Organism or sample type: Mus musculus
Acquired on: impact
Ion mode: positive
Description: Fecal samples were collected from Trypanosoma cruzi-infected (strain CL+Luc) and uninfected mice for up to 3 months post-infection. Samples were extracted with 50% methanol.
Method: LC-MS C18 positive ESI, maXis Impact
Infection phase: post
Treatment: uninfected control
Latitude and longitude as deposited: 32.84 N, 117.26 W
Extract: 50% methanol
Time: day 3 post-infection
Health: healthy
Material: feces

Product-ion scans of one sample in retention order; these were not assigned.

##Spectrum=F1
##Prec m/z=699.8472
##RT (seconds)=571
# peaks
87.050;32
89.065;29
99.086;34
115.081;42
117.095;100
133.090;60
157.127;47
175.137;70
177.115;38
233.176;35
447.293;35
505.336;32
563.373;31
621.415;32
669.404;24
679.460;34
696.215;24
696.469;34
696.720;25
697.452;50
697.792;72
698.126;61

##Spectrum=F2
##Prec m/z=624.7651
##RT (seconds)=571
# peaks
87.050;12
117.096;35
133.090;14
157.126;15
175.138;32
313.202;16
377.215;15
389.253;36
390.259;12
429.283;13
435.257;14
447.294;35
461.293;13
493.295;13
505.337;36
551.343;15
563.374;34
609.384;21
621.419;28
622.029;100
622.418;13
623.033;13

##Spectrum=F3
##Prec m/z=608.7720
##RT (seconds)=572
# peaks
87.050;39
117.096;100
157.126;31
175.136;63
233.179;43
313.199;26
331.213;27
333.193;30
371.244;27
389.253;100
391.236;46
410.255;32
439.281;39
447.294;91
448.297;35
449.274;38
497.322;28
505.336;77
506.338;28
507.316;35
563.376;50
565.357;39

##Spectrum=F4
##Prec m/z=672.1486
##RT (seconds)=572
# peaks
87.048;41
89.065;26
99.086;50
115.080;34
117.096;100
133.090;59
157.126;35
175.137;66
233.180;33
389.254;25
405.250;27
449.276;25
505.332;29
521.329;26
535.346;25
563.376;27
565.353;26
593.390;27
668.774;34
669.110;33
669.440;60
669.935;34

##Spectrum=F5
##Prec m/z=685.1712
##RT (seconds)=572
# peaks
87.050;33
89.065;34
99.085;29
115.080;38
117.096;100
133.090;61
157.127;38
175.137;58
177.116;31
233.177;35
389.249;35
411.253;23
447.288;41
477.306;21
505.335;32
563.378;29
621.423;25
651.427;22
679.459;22
682.776;29
683.116;66
683.444;67

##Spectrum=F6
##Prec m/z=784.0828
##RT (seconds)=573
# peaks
99.086;13
117.096;45
157.108;11
157.127;24
175.137;45
186.127;18
233.177;26
291.217;12
331.210;13
389.256;36
447.293;37
505.336;41
563.378;34
564.384;12
621.419;34
679.462;27
737.500;19
780.851;75
781.185;100
781.518;71
781.852;39
782.188;16

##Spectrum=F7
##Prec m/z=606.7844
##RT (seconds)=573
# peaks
87.051;23
99.086;23
115.080;26
117.096;91
157.126;30
175.138;39
177.116;27
233.178;37
313.203;23
371.244;23
380.251;23
389.253;63
391.232;36
410.260;32
447.296;100
449.273;23
505.332;52
563.377;35
565.360;32
603.405;24
604.731;72
605.063;70

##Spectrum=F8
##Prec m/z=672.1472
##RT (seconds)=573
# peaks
81.038;22
87.050;39
89.065;31
99.085;43
115.080;41
117.095;100
133.090;41
157.127;48
175.137;77
233.179;31
389.252;32
447.295;37
493.301;22
505.332;35
563.373;35
593.388;26
621.417;26
667.426;22
668.779;28
669.111;24
669.436;36
669.937;29

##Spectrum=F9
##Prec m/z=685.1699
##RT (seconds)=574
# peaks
87.050;22
99.087;22
115.081;31
117.096;100
133.090;32
157.126;29
175.136;66
177.119;25
233.179;39
313.202;24
331.211;25
389.253;36
393.212;30
447.294;60
505.337;52
563.377;37
621.418;31
625.371;21
679.461;33
682.783;71
683.114;79
683.448;73

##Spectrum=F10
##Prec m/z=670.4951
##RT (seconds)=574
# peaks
87.050;47
99.085;61
115.081;67
117.096;100
133.090;57
144.083;29
157.126;59
175.136;89
177.115;32
233.177;56
349.188;29
389.252;48
447.292;56
477.304;33
505.336;49
563.376;48
593.383;33
621.422;40
667.423;27
668.108;28
668.437;58
668.770;30

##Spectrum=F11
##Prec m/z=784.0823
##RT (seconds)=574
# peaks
99.086;24
115.080;23
117.096;80
157.108;25
157.127;40
175.138;74
186.129;32
233.178;48
313.201;22
331.211;22
389.254;52
447.295;70
505.336;54
563.378;63
621.418;48
622.424;20
679.461;46
737.502;41
780.847;82
781.184;100
781.522;78
781.859;28

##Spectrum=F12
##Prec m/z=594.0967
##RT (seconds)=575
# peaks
87.050;25
99.085;28
117.096;93
133.090;27
157.124;23
175.137;42
313.201;29
331.213;33
347.200;24
371.244;24
389.253;81
417.270;23
446.291;28
447.298;100
463.292;34
504.329;36
505.334;77
521.332;37
563.375;62
579.374;46
591.389;49
591.635;23

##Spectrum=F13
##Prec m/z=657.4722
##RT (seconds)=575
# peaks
87.051;45
89.065;33
99.085;32
115.081;31
117.096;100
133.091;37
157.126;34
175.138;53
177.117;25
233.177;28
389.254;38
391.232;22
447.298;39
505.336;32
507.315;24
563.372;25
593.384;27
621.415;44
637.415;23
651.432;26
654.099;23
654.434;25

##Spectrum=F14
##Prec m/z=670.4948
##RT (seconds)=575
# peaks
99.085;27
115.079;28
117.096;100
133.091;34
144.081;20
157.127;31
175.138;61
177.116;35
233.180;31
331.211;23
349.187;27
389.249;50
407.227;20
447.290;69
505.334;56
563.374;43
581.353;20
621.418;41
639.395;27
668.109;62
668.441;61
668.773;41

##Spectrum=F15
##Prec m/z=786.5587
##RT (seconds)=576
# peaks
99.086;43
115.081;33
117.096;100
157.107;51
157.125;33
175.137;70
186.128;51
233.178;51
313.201;29
331.209;21
389.256;84
447.295;99
448.297;28
505.335;94
506.336;28
563.378;79
564.383;24
621.420;65
622.420;29
679.462;60
680.462;21
737.500;52

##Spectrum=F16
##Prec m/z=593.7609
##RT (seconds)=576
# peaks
99.086;25
115.081;35
117.095;69
175.138;36
233.175;28
313.200;27
331.213;40
359.223;24
371.249;31
389.252;85
405.245;38
446.288;27
447.296;100
448.302;28
463.295;40
475.312;29
505.334;61
521.335;27
563.379;61
579.370;26
591.386;39
591.638;27

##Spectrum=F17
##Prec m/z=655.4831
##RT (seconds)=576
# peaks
87.050;24
89.065;36
99.085;30
115.079;40
117.096;100
133.090;41
157.127;34
175.138;74
233.178;41
361.232;24
363.201;30
389.253;32
419.265;22
421.242;21
425.269;21
447.295;64
477.305;20
505.338;51
537.331;22
563.378;43
621.420;37
653.420;57

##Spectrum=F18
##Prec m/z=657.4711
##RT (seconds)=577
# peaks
87.050;47
89.065;26
99.085;42
115.080;38
117.096;100
133.091;47
157.125;45
175.137;61
177.117;25
233.177;34
363.202;24
389.253;55
447.295;62
454.286;24
491.320;22
505.337;56
537.325;27
563.378;46
621.421;46
653.409;34
654.097;24
654.431;41

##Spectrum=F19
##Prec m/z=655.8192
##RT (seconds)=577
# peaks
87.049;35
89.065;35
99.086;47
115.080;55
117.096;100
133.090;55
157.126;57
175.138;87
177.118;33
186.128;32
233.178;45
389.251;55
421.244;33
447.292;80
505.335;62
537.325;35
563.380;49
595.368;38
621.418;46
653.422;74
653.762;67
654.098;53

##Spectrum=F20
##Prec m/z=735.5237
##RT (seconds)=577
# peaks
87.050;28
89.066;27
99.086;48
108.091;25
115.080;32
117.096;100
133.091;57
144.084;20
157.126;34
175.137;62
177.117;28
233.177;37
391.232;28
393.213;21
419.264;18
447.291;21
449.270;18
505.328;18
667.430;18
711.453;19
732.156;28
732.483;30

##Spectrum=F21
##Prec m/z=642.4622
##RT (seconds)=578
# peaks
87.050;43
99.085;42
115.080;55
117.096;100
133.091;40
157.126;57
175.137;86
233.180;50
377.218;38
389.256;73
419.264;36
435.259;36
447.294;67
505.335;49
563.378;57
621.418;51
637.414;35
638.914;34
639.166;65
639.417;99
639.667;52
640.418;37

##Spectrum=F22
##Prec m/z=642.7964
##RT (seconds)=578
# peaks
87.049;22
99.086;36
115.080;36
117.095;100
133.091;43
157.127;32
175.138;71
177.116;27
233.179;39
319.175;22
377.217;30
389.254;53
403.251;22
432.271;31
447.294;79
493.302;29
505.334;48
519.334;22
563.375;39
609.382;31
621.420;32
639.418;30

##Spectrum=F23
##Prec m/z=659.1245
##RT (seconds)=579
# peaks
87.049;28
115.080;28
117.096;100
133.091;48
175.137;67
233.180;37
363.203;34
371.243;33
389.253;60
396.247;29
421.244;30
425.264;35
447.294;93
454.284;38
483.306;36
505.333;68
512.327;29
537.328;30
563.376;70
595.366;29
621.419;64
653.407;38

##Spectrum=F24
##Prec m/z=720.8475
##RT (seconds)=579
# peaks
87.048;41
89.065;28
99.085;30
115.082;34
117.095;100
133.090;66
157.127;50
175.137;84
177.117;37
233.178;49
377.217;26
405.242;22
419.266;22
521.331;21
535.347;21
637.415;25
681.440;21
709.472;24
711.448;26
717.476;22
717.809;24
718.137;21

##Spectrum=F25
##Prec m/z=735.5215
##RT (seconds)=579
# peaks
87.050;21
89.065;18
99.086;43
115.080;36
117.096;100
133.090;51
157.127;44
175.137;79
177.116;31
186.128;21
233.177;29
389.248;17
447.293;32
505.337;31
563.380;25
593.383;17
621.417;28
679.465;19
731.813;36
732.147;42
732.490;39
732.736;16

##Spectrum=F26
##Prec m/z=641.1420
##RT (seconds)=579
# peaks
87.049;38
99.086;36
115.080;45
117.096;100
133.090;38
157.126;49
175.137;76
233.178;40
377.216;34
389.253;78
435.259;35
447.294;95
505.337;88
563.377;59
609.380;44
621.422;55
637.931;40
638.753;36
638.914;39
639.090;33
639.172;42
639.420;82

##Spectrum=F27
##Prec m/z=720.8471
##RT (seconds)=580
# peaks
87.050;38
89.065;31
99.086;52
115.080;28
117.096;100
133.090;47
144.081;16
157.127;42
166.095;16
175.138;80
177.117;29
233.179;26
389.248;23
447.284;22
463.289;16
477.305;17
505.336;18
535.346;16
695.456;16
711.445;17
717.480;20
717.806;23

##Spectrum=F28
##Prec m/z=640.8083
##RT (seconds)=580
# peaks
99.086;34
117.095;100
133.091;41
157.127;34
175.136;71
233.178;45
313.202;38
331.212;35
371.246;32
377.217;39
389.253;64
435.258;37
447.296;79
505.334;66
563.379;67
609.385;37
621.424;56
637.681;38
637.929;39
638.754;52
638.917;34
639.090;73

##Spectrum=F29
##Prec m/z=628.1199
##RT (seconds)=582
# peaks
87.049;28
99.086;45
115.081;36
117.096;100
157.126;34
175.137;67
177.119;34
233.181;42
331.211;32
333.192;33
389.253;64
391.235;39
433.280;27
447.295;89
449.278;32
468.303;44
505.335;93
507.316;27
563.376;51
565.359;35
621.418;48
623.397;45

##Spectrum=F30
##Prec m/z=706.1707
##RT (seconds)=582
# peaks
87.049;28
89.065;27
99.086;43
115.080;41
117.096;100
133.091;78
157.127;69
175.137;84
177.117;35
233.178;53
447.294;26
477.303;29
505.332;29
535.347;31
563.378;30
579.376;29
595.371;29
637.418;29
667.424;29
702.801;37
703.133;35
703.473;29

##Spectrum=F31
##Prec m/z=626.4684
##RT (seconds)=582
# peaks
115.079;37
117.095;100
133.090;35
157.127;36
175.138;86
233.178;40
380.249;29
389.253;84
391.232;42
439.284;49
447.293;84
449.277;34
468.298;39
497.323;29
505.337;72
507.316;39
563.374;53
621.418;55
623.397;61
624.075;48
624.407;60
624.749;30

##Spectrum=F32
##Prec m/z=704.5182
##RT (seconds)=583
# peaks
87.050;32
89.066;25
99.085;41
108.090;28
115.080;36
117.096;100
133.091;60
157.127;41
175.137;84
177.117;32
233.178;33
313.204;24
389.253;35
447.290;27
491.318;24
505.333;27
563.378;37
621.417;30
679.464;32
702.125;64
702.461;66
702.797;52

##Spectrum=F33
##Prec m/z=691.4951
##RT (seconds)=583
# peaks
87.050;41
89.065;38
99.085;55
108.091;38
115.080;35
117.096;100
133.091;66
157.127;40
175.137;89
233.178;56
391.233;27
405.250;26
419.264;23
433.280;23
447.289;32
477.303;27
505.336;32
535.344;24
563.376;31
565.355;25
688.125;32
688.457;43

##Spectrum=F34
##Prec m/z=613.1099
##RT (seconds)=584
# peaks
87.050;25
99.086;39
115.081;32
117.096;100
133.090;28
157.126;35
175.137;45
186.128;27
313.203;25
331.213;29
347.209;26
389.254;88
405.248;44
446.291;23
447.295;88
463.287;35
475.306;35
505.336;71
521.327;24
563.373;61
579.372;44
611.395;27

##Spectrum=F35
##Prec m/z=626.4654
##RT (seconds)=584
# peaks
115.080;24
117.096;72
157.126;26
175.137;52
177.116;23
186.128;23
233.177;34
313.202;25
331.212;27
389.255;57
391.231;32
447.295;76
497.322;22
505.337;60
526.345;20
563.378;40
565.359;25
621.421;48
623.402;38
624.079;73
624.411;100
624.747;45

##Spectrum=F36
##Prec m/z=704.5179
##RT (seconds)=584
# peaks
87.050;27
99.085;28
115.080;34
117.096;80
133.090;41
157.107;19
157.128;30
175.137;63
233.179;36
313.201;25
389.252;36
393.213;22
411.253;22
447.291;48
505.332;43
563.377;42
621.424;33
679.464;37
683.415;20
702.127;65
702.462;100
702.795;81

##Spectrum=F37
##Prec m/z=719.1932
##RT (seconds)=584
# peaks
87.049;13
99.086;14
117.096;45
133.090;18
157.125;17
175.137;26
233.179;20
389.254;26
437.239;13
447.293;29
505.335;27
520.325;13
549.346;12
563.377;22
607.396;13
611.362;13
621.421;24
669.404;17
679.458;21
716.802;76
717.138;100
717.476;68

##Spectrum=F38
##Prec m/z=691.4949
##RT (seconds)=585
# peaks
87.050;35
89.065;30
99.086;59
115.081;51
117.096;100
133.090;51
157.127;43
175.138;84
186.128;27
233.178;46
349.189;22
371.245;21
389.249;31
433.282;22
447.290;56
505.332;48
563.376;46
621.420;37
639.389;27
679.460;40
688.126;35
688.459;23

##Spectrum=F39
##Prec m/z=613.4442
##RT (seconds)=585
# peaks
99.086;25
115.080;29
117.096;95
133.091;29
157.127;39
175.137;55
233.178;30
313.198;26
331.211;28
389.254;75
405.248;47
417.269;26
446.288;27
447.294;100
448.299;30
463.286;40
475.310;25
504.332;31
505.338;67
521.333;43
563.378;58
579.374;42

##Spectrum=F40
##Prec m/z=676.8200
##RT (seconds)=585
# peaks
87.050;41
99.085;36
115.080;49
117.096;100
133.091;44
157.128;44
175.138;73
233.179;48
361.222;26
389.253;29
405.251;27
419.263;26
447.294;38
463.289;26
505.336;35
521.332;27
593.386;26
637.416;29
673.462;29
673.782;27
674.207;38
674.460;57

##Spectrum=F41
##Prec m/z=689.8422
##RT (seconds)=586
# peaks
87.049;28
89.065;29
99.086;40
115.081;39
117.096;100
133.091;41
157.126;34
175.137;74
177.116;24
233.180;40
349.184;26
389.250;51
433.280;21
447.292;71
505.335;52
563.378;45
621.418;43
639.392;25
679.461;41
687.454;83
687.788;93
688.120;64

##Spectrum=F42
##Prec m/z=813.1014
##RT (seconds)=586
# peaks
99.085;43
115.080;33
117.096;100
157.109;33
157.127;45
175.137;82
186.129;43
215.151;30
233.178;52
389.253;71
447.296;73
505.335;82
563.377;73
621.421;77
622.423;28
679.461;57
680.464;28
737.501;49
756.171;37
756.505;51
795.543;42
809.861;29

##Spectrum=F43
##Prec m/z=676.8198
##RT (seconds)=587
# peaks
87.049;25
89.065;30
99.086;67
115.080;42
117.096;100
133.091;48
157.127;43
175.137;72
233.179;29
389.255;28
433.280;22
447.293;55
505.335;38
563.376;33
595.367;22
621.417;29
653.406;21
673.444;22
673.783;35
673.955;43
674.210;41
674.455;37

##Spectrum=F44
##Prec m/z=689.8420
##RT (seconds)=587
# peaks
87.050;29
99.085;32
115.080;24
117.096;79
133.090;39
157.127;32
175.138;73
233.179;48
349.187;33
389.253;56
407.229;24
447.291;73
476.297;26
505.333;65
523.307;24
563.376;48
621.412;40
639.394;24
679.458;44
687.454;86
687.790;100
688.121;77

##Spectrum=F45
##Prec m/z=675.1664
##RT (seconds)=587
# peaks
87.049;42
89.066;36
115.080;54
117.096;100
133.090;55
157.127;90
175.137;91
233.179;49
363.201;33
380.251;29
389.253;50
419.264;36
447.295;79
491.318;29
505.336;68
563.380;57
593.389;29
621.419;50
653.410;30
672.777;45
673.112;63
673.449;71

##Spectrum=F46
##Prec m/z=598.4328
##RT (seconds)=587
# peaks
99.086;27
115.081;31
117.095;63
157.107;26
175.137;53
313.203;42
331.214;36
361.220;42
371.238;30
389.252;95
390.257;29
395.253;40
419.264;45
424.274;50
447.293;100
477.303;31
505.333;87
511.340;27
535.345;34
563.375;38
593.389;67
595.399;27

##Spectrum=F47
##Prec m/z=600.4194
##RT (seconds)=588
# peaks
117.096;75
157.127;29
175.138;47
186.129;34
233.177;26
313.202;43
331.213;36
361.223;38
371.242;27
389.253;79
395.252;60
419.260;57
424.272;51
447.296;97
453.295;34
477.305;51
482.318;42
505.335;100
511.338;27
535.343;36
563.376;48
593.387;55

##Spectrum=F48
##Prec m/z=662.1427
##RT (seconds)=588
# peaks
87.049;39
99.085;32
115.080;50
117.096;100
133.091;55
157.126;42
175.137;73
177.117;31
233.178;40
389.254;53
405.250;32
419.264;38
447.293;57
461.289;28
463.294;33
505.337;59
563.377;50
593.383;28
607.401;32
621.416;46
651.427;31
659.108;39

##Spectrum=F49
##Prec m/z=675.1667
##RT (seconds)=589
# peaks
87.050;39
99.086;42
115.080;35
117.096;100
133.091;39
157.126;50
175.137;65
233.179;56
363.201;38
389.252;66
421.245;28
447.296;78
454.287;31
505.336;53
512.328;29
563.377;56
595.369;35
621.419;54
653.409;33
672.778;58
673.110;73
673.446;65

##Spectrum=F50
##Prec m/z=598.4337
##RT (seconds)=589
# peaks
99.086;38
115.082;26
117.096;83
147.106;28
175.137;56
313.202;40
331.210;29
361.217;26
366.237;28
371.243;27
389.254;99
419.261;46
424.279;26
447.295;100
453.297;51
477.305;38
505.337;68
535.343;40
563.376;58
564.381;26
593.389;53
595.390;33

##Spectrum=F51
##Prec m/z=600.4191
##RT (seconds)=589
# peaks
89.064;33
99.086;32
117.096;61
157.125;29
175.137;50
186.128;29
313.200;42
361.222;29
389.253;74
395.254;30
409.266;30
419.264;43
424.271;39
424.776;32
438.291;32
447.296;100
448.301;33
453.290;38
477.305;39
482.316;29
505.335;74
563.380;67

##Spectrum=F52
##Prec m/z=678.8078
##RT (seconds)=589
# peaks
99.085;56
117.096;98
133.090;59
157.127;37
175.136;72
233.179;52
313.198;38
331.213;37
363.202;42
367.220;39
371.240;37
389.252;95
425.263;48
447.295;100
454.287;64
479.283;38
483.304;39
505.335;81
512.331;50
563.379;90
621.419;81
653.408;58

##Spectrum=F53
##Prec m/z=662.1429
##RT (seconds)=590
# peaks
87.049;36
99.086;49
115.079;39
117.097;100
133.091;49
157.125;57
175.137;82
233.178;71
331.212;44
377.220;38
389.255;67
403.252;42
433.279;35
435.259;38
447.293;86
461.295;37
490.313;33
505.335;81
551.341;48
563.378;60
609.384;38
621.420;60

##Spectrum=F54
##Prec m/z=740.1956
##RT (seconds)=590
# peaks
87.049;37
99.086;46
115.080;39
117.096;100
133.092;42
144.081;19
157.127;39
175.138;83
177.116;22
233.178;34
439.285;21
447.290;23
505.331;21
535.348;24
637.416;19
651.435;19
695.457;18
709.479;19
736.492;22
736.820;30
737.157;20
737.492;24

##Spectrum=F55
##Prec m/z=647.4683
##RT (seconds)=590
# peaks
87.050;36
99.086;57
108.091;34
115.081;60
117.096;96
133.090;41
157.126;56
175.136;100
186.128;36
233.180;59
313.202;43
389.255;78
419.265;51
433.281;37
447.294;69
449.278;35
491.320;37
505.334;48
563.382;46
621.420;41
644.100;34
644.431;54

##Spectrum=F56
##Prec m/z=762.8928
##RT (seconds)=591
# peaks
99.085;32
115.081;36
117.096;100
157.127;51
175.137;70
186.128;44
233.179;46
380.249;32
389.253;46
409.273;40
438.292;49
447.294;52
467.313;46
467.814;37
496.332;47
505.336;59
525.353;34
554.376;34
563.379;48
621.418;52
679.463;55
737.503;59

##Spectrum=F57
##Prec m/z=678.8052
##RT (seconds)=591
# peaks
99.086;39
115.080;30
117.096;100
133.090;37
157.127;31
175.137;58
233.177;32
305.158;31
313.202;39
331.215;35
363.201;33
371.242;35
389.252;67
396.245;32
421.242;32
438.292;30
447.296;91
483.304;36
505.335;65
512.326;36
563.379;64
621.418;50

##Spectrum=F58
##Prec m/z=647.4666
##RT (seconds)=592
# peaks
99.086;26
115.080;34
117.096;100
133.091;29
157.127;47
175.137;66
233.179;36
331.209;24
389.254;59
391.230;36
410.262;29
433.279;25
439.281;30
447.294;62
449.273;34
505.337;67
507.315;25
563.379;58
565.359;23
621.419;49
623.402;39
644.426;24

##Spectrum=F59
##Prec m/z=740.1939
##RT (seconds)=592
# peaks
87.050;22
89.065;20
99.086;37
115.081;47
117.096;100
133.091;47
157.126;41
175.137;73
177.115;24
186.126;18
233.178;39
447.296;27
491.316;20
505.337;27
563.375;21
607.395;21
621.418;25
665.444;19
736.487;48
736.820;46
737.155;45
737.493;40

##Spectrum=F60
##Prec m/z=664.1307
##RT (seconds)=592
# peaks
117.096;76
133.090;48
157.127;37
175.137;56
313.202;39
319.174;30
374.230;38
377.217;39
380.249;31
389.254;80
403.253;40
432.273;33
447.295;100
461.293;56
490.312;38
505.338;87
519.337;35
551.343;34
563.378;65
609.380;32
621.422;70
622.423;30

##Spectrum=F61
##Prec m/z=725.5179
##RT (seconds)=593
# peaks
99.086;41
115.080;51
117.096;100
133.090;79
157.128;65
175.137;80
177.118;40
233.178;54
391.231;26
405.249;24
419.266;27
447.288;27
449.275;28
505.335;30
593.389;28
637.417;27
651.428;30
695.459;26
709.478;26
722.146;36
722.485;36
722.816;26

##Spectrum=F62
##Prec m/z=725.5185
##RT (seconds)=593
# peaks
87.049;25
89.065;20
99.085;35
115.080;42
117.096;100
133.091;54
157.127;37
175.138;57
177.117;31
233.179;47
377.219;19
389.249;26
393.213;18
447.287;35
491.323;19
505.332;35
563.375;21
621.415;23
721.812;21
722.144;48
722.482;35
723.485;23

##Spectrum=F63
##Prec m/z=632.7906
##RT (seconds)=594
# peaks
87.049;33
99.086;32
115.081;30
117.095;100
157.127;38
175.137;70
233.178;31
331.211;26
347.206;24
380.249;26
388.247;30
389.253;60
405.248;30
417.268;24
446.289;30
447.295;73
463.289;37
505.337;61
521.329;33
563.376;62
579.372;30
621.417;48
